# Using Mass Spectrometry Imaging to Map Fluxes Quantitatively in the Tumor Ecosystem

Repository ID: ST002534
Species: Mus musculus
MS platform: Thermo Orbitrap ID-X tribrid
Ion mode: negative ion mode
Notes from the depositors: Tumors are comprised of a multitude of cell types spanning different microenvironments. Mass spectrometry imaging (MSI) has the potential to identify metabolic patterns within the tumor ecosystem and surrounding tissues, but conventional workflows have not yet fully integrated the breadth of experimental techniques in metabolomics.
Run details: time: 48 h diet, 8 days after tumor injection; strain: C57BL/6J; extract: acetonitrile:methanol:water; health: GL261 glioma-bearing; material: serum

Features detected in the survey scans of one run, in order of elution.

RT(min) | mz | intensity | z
1.74 | 255.087 | 5.5e3 | -
1.74 | 315.181 | 5.4e3 | -
1.74 | 259.119 | 5.2e3 | -
1.74 | 165.019 | 4.7e3 | -
1.74 | 341.271 | 4.4e3 | -
1.77 | 407.281 | 1.4e5 | -
1.77 | 121.030 | 8.0e4 | -
1.77 | 129.056 | 5.0e4 | -
1.77 | 79.957 | 4.6e4 | -
1.77 | 110.976 | 2.3e4 | -
1.77 | 543.343 | 1.8e4 | -
1.77 | 180.034 | 1.7e4 | -
1.77 | 114.937 | 1.4e4 | -
1.77 | 248.082 | 1.3e4 | -
1.77 | 609.353 | 1.3e4 | -
1.77 | 611.368 | 1.3e4 | 1
1.77 | 83.026 | 1.2e4 | -
1.77 | 187.099 | 6.5e3 | -
1.77 | 112.052 | 6.0e3 | -
1.80 | 115.040 | 6.5e4 | -
1.80 | 117.056 | 5.0e4 | -
1.80 | 121.031 | 2.8e4 | -
1.80 | 173.424 | 2.5e4 | -
1.80 | 117.057 | 2.5e4 | -
1.80 | 80.965 | 2.0e4 | -
1.80 | 159.066 | 1.6e4 | -
1.80 | 148.908 | 9.1e3 | -
1.80 | 134.048 | 7.0e3 | -
1.83 | 112.987 | 4.1e4 | -
1.83 | 376.227 | 2.9e4 | -
1.83 | 92.025 | 1.7e4 | -
1.83 | 130.051 | 1.5e4 | -
1.83 | 92.063 | 1.4e4 | -
1.83 | 281.252 | 1.3e4 | -
1.83 | 96.978 | 1.2e4 | -
1.83 | 129.019 | 1.1e4 | -
1.83 | 132.930 | 7.8e3 | -
1.87 | 222.078 | 7.9e4 | 1
1.87 | 166.020 | 3.9e4 | -
1.87 | 104.044 | 3.6e4 | -
1.87 | 104.044 | 3.0e4 | -
1.87 | 224.084 | 2.7e4 | -
1.87 | 95.980 | 2.7e4 | -
1.87 | 168.025 | 2.0e4 | -
1.87 | 106.050 | 2.0e4 | -
1.87 | 130.931 | 1.9e4 | -
1.87 | 223.081 | 1.4e4 | -
1.87 | 77.970 | 1.4e4 | -
1.87 | 255.243 | 1.1e4 | -
1.87 | 203.065 | 8.1e3 | -
1.87 | 263.040 | 6.6e3 | -
1.87 | 322.078 | 4.4e3 | -
1.90 | 105.047 | 1.4e5 | 1
1.90 | 166.018 | 4.0e4 | -
1.90 | 316.740 | 1.2e4 | -
1.90 | 281.100 | 1.2e4 | -
1.90 | 235.956 | 9.8e3 | -
1.90 | 92.005 | 9.8e3 | -
1.90 | 92.066 | 7.7e3 | -
1.90 | 217.837 | 5.2e3 | -
1.90 | 240.086 | 5.2e3 | -
1.93 | 204.070 | 1.3e4 | -
1.93 | 168.027 | 7.9e3 | -
1.93 | 217.839 | 4.5e3 | -
1.97 | 126.906 | 6.6e4 | -
1.97 | 154.949 | 2.2e4 | -
1.97 | 92.007 | 1.6e4 | -
1.97 | 206.075 | 6.7e3 | -
1.97 | 138.037 | 3.2e3 | -
2.00 | 92.030 | 1.8e4 | -
2.00 | 392.070 | 1.1e4 | -
2.00 | 174.058 | 7.3e3 | -
2.00 | 91.999 | 6.4e3 | -
2.00 | 318.983 | 6.1e3 | -
2.04 | 174.056 | 1.2e4 | -
2.04 | 226.030 | 1.1e4 | -
2.04 | 288.989 | 8.5e3 | -
2.04 | 271.987 | 5.3e3 | -
2.07 | 191.062 | 9.6e4 | -
2.07 | 227.033 | 4.1e4 | -
2.07 | 193.067 | 2.9e4 | 1
2.07 | 187.049 | 2.3e4 | -
2.07 | 92.007 | 2.1e4 | -
2.07 | 193.068 | 2.0e4 | 1
2.07 | 186.048 | 1.7e4 | -
2.07 | 92.072 | 1.1e4 | -
2.07 | 187.051 | 1.1e4 | -
2.07 | 196.008 | 9.0e3 | -
2.07 | 91.998 | 7.9e3 | -
2.07 | 92.050 | 6.9e3 | -
2.07 | 92.019 | 6.4e3 | -
2.07 | 263.024 | 5.9e3 | -
2.07 | 89.052 | 5.8e3 | -
2.07 | 222.018 | 5.5e3 | -
2.07 | 223.020 | 5.4e3 | -
2.07 | 454.943 | 4.4e3 | -
2.07 | 305.011 | 4.3e3 | -
2.07 | 89.055 | 3.1e3 | -
2.07 | 117.028 | 3.0e3 | -
2.10 | 187.043 | 1.2e5 | -
